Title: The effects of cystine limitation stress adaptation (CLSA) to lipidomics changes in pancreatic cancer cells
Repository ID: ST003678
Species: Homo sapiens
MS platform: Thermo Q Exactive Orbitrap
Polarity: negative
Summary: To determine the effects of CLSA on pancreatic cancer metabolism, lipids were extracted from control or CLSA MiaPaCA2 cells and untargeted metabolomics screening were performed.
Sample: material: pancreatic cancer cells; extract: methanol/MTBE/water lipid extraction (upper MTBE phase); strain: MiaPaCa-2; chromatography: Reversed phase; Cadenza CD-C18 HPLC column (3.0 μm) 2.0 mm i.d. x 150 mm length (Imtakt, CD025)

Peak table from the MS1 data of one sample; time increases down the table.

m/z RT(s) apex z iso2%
1345.9184 1639 7.4e5 - -
698.4752 1639 6.3e5 2 -
711.4830 1641 6.7e5 2 -
1399.9623 1657 2.1e6 - -
699.4831 1657 6.4e5 2 -
1373.9481 1660 1.5e6 1 40
712.4909 1660 1.5e6 2 -
725.4985 1660 8.9e5 2 -
1375.9630 1680 1.2e6 1 36
231.9320 1688 9.5e5 - -
903.7717 1708 1.1e6 1 21
877.7566 1712 6.9e5 1 19
146.9669 1791 6.4e5 - -
249.9784 1840 7.8e5 - -
235.9265 1840 7.5e5 1 -
231.9321 1840 6.3e5 - -
235.9265 1898 9.4e5 1 -
249.9784 1898 8.3e5 - -
231.9321 1898 8.0e5 - -
656.8878 1929 8.9e5 1 -
384.9360 1931 2.8e6 1 -
248.9607 1932 4.8e6 1 -
316.9484 1932 4.0e6 1 3
452.9235 1932 2.3e6 1 4
520.9105 1932 1.7e6 - -
588.8991 1932 1.5e6 1 -
231.9321 1938 7.2e5 - -
231.9321 1958 1.9e6 - -
235.9265 1958 1.2e6 1 -
249.9784 1958 8.2e5 - -
